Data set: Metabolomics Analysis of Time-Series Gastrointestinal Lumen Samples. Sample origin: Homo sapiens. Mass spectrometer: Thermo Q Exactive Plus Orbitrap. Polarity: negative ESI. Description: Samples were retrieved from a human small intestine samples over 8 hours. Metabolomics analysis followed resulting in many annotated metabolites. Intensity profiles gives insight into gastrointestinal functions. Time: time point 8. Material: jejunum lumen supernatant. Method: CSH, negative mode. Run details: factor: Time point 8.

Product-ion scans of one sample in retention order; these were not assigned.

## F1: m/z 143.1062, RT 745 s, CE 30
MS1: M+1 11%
[143.1062,999], [75.0236,56]

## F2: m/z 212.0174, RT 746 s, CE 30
[148.1118,999], [146.0960,423],
[141.0001,324], [92.0490,250],
[136.0422,229], [156.0111,202],
[134.0265,57]

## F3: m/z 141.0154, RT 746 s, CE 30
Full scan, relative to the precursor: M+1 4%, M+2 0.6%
[107.9202,999], [78.3989,895],
[136.6080,773], [124.9540,756],
[70.7596,744], [116.9020,680]

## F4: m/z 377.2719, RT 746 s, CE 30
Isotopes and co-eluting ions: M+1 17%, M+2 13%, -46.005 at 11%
[229.0066,999], [373.4473,908],
[334.3929,808], [83.8899,781]

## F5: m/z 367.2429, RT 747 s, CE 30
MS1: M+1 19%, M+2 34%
[202.9864,999], [217.0041,836],
[188.9876,568]

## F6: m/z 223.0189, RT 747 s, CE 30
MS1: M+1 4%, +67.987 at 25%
[141.0154,999], [199.0520,27],
[141.0513,16], [99.0048,11]

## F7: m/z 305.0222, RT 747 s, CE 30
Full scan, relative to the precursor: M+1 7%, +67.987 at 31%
[141.0154,999], [211.9280,16],
[141.0518,15], [201.2521,11]

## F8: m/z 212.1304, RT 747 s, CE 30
[148.1117,999], [146.0961,486],
[141.0000,334], [92.0490,311],
[136.0422,255], [156.0111,243],
[134.0262,51]

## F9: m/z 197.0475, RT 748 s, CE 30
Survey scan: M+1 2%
[115.0748,999], [139.0058,439],
[115.0386,411], [156.9894,91]

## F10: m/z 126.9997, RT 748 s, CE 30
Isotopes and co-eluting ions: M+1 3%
[95.6531,999], [101.4250,987],
[101.1742,924], [78.9409,916]

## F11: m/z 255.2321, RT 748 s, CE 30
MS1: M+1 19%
[255.2321,999], [173.1168,10]

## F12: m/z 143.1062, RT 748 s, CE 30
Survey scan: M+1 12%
[143.1061,999], [83.2157,55],
[132.4843,51], [74.5710,48],
[73.3648,46]

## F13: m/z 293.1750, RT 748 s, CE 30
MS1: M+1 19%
[236.1044,999], [221.1535,954],
[193.1588,552], [220.1459,386],
[293.1760,299], [249.1852,216],
[192.1148,177], [136.0878,75],
[94.9237,25], [203.1032,22],
[71.0122,21], [208.1494,20],
[227.9329,19]

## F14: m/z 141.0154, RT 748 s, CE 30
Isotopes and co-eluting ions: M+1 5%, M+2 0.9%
[107.9960,999], [106.0289,964],
[85.3169,858]

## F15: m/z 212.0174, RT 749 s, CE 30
[148.1116,999], [146.0960,463],
[141.0000,289], [92.0491,268],
[156.0112,198], [136.0421,195],
[134.0268,49]

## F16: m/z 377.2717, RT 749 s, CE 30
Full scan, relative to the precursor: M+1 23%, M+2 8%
[203.1033,999], [83.1071,948],
[223.2467,882], [83.1140,834]

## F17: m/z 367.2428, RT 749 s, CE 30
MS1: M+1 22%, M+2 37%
[202.9871,999], [338.0619,904],
[99.1112,848], [86.0160,845]

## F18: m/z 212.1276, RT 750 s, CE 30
[148.1117,999], [146.0960,424],
[140.9999,353], [92.0490,291],
[156.0110,206], [136.0423,201],
[134.0267,51]

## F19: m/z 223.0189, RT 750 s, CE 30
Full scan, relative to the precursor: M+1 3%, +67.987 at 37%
[141.0155,999], [199.0572,30]

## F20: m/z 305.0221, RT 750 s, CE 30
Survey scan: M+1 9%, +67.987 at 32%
[141.0154,999], [141.0510,26],
[211.9288,17]

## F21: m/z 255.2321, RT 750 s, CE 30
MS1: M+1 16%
[255.2320,999], [173.1179,10]

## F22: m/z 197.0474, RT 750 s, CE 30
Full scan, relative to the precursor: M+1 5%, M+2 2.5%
[115.0748,999], [139.0058,783],
[115.0384,551], [129.0547,92]

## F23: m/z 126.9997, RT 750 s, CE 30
[109.0348,999]

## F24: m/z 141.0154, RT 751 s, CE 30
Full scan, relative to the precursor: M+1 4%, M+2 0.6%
[71.8429,999], [90.9198,882],
[107.2977,821], [80.4915,798],
[79.4356,765]

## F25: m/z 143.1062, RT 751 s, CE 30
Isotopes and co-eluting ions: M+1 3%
[143.1062,999], [110.9104,51],
[83.8701,48], [91.9525,46]

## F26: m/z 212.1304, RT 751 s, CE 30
[148.1117,999], [146.0960,501],
[141.0000,334], [92.0490,311],
[136.0422,215], [156.0109,214],
[134.0266,68]

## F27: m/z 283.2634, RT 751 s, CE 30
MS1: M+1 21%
[283.2634,999], [118.9683,24]

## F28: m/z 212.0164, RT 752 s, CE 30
[148.1116,999], [146.0960,498],
[92.0490,340], [141.0000,322],
[136.0422,271], [156.0110,206],
[134.0266,66]

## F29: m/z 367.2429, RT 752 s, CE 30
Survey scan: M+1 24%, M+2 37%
[199.3570,999], [114.3928,221],
[75.0790,203], [80.3837,188]

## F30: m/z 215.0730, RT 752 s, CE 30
[215.0726,999], [154.9458,210],
[149.1154,123], [147.0993,60],
[172.9561,35], [93.0520,32],
[196.9928,16], [143.9987,13],
[159.0103,13], [92.0488,13],
[203.1046,12], [142.9952,11],
[129.8325,7], [122.0930,7]

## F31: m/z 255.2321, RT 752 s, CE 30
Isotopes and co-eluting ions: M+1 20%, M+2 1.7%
[255.2320,999], [173.1170,13]

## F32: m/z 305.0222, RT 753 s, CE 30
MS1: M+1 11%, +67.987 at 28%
[141.0154,999], [211.9279,13],
[99.0052,10]

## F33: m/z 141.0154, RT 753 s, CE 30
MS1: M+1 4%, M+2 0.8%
[70.8614,999], [86.7540,910]

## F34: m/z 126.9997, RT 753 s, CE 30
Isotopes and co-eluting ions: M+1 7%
[85.7366,999], [76.2416,974],
[95.4039,904]

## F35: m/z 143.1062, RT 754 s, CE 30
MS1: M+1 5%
[143.1062,999], [108.3540,57],
[129.2993,56]

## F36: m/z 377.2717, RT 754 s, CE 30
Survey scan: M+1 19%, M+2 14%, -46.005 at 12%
[169.0679,999], [88.9191,888],
[219.3655,859], [116.6593,785]

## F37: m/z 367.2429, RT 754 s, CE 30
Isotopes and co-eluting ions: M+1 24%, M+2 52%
[202.9860,999], [217.0014,580],
[163.1474,548], [81.9755,421]

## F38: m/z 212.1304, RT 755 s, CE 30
[148.1117,999], [146.0960,448],
[140.9999,334], [92.0491,279],
[136.0421,217], [156.0109,178],
[134.0271,49]

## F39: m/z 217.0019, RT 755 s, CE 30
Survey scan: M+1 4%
[174.9911,999], [217.0019,727],
[116.9381,158], [115.9193,116],
[135.0436,82], [156.9425,70],
[132.9800,36], [158.9738,34],
[159.1013,23], [100.9319,21],
[136.9350,15], [92.9264,15]

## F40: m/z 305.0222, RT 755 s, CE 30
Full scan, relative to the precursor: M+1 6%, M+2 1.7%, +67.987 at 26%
[141.0154,999], [211.9290,15],
[141.0512,15], [200.9101,14],
[72.9922,11]

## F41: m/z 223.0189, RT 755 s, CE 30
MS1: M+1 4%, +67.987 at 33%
[141.0154,999], [99.0050,14]

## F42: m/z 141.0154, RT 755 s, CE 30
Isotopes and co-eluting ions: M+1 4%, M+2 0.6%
[86.9541,999], [108.0875,953]

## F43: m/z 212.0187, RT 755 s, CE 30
[148.1118,999], [146.0959,527],
[92.0490,366], [141.0000,328],
[156.0111,246], [136.0421,239]

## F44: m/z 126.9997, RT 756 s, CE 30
[75.4248,999]

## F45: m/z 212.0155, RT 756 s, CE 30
[148.1116,999], [146.0961,440],
[140.9998,297], [92.0490,291],
[136.0422,207], [156.0110,207],
[134.0265,53]

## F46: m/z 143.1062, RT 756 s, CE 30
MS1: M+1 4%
[143.1062,999], [96.7557,50],
[79.1952,50]

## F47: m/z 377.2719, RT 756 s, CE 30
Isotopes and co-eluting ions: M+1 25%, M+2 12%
[203.1029,999], [159.7659,659],
[95.8724,599]

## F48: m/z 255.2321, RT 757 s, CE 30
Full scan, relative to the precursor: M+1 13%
[255.2320,999], [173.1169,12]

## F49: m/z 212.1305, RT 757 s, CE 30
[148.1117,999], [146.0960,423],
[141.0000,307], [92.0490,303],
[136.0422,244], [156.0110,200],
[198.1811,63], [134.0267,44]

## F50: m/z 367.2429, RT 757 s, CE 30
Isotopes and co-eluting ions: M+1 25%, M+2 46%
[197.9605,999], [202.9863,333],
[304.2185,249], [332.8962,200]

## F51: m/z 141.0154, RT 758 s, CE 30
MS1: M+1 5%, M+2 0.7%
[109.3801,999], [107.4283,984],
[79.4805,968], [112.4744,953],
[105.1562,945]

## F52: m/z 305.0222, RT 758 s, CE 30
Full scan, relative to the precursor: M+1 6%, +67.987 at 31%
[141.0154,999], [141.0514,16],
[200.9048,15]

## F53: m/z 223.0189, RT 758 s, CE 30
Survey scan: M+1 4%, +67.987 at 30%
[141.0154,999], [141.0518,23],
[99.0050,11]

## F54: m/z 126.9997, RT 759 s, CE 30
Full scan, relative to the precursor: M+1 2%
[123.5100,999], [70.6290,955],
[100.6755,937]

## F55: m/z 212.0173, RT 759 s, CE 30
[148.1117,999], [146.0960,486],
[141.0000,319], [92.0490,293],
[156.0109,218], [136.0423,207],
[134.0267,60]

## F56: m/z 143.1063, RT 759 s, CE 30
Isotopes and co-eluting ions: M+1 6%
[143.1063,999], [73.2136,63]

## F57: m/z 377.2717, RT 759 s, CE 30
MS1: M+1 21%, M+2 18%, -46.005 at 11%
[203.0974,999], [79.0611,890],
[194.2121,830], [144.9423,764]

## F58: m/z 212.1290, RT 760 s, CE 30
[148.1117,999], [146.0960,492],
[140.9999,398], [92.0489,317],
[156.0109,241], [136.0422,224],
[134.0264,54]

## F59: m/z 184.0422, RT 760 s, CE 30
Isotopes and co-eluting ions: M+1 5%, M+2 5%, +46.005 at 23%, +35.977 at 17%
[184.0422,999], [166.0316,114],
[76.9685,61], [94.9791,42],
[182.0268,24], [166.0856,7],
[148.0215,6], [78.9843,6],
[116.0337,5], [87.0069,5]

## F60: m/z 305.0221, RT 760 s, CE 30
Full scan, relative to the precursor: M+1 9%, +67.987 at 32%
[141.0154,999], [211.9283,13],
[200.9116,13], [72.9918,10]
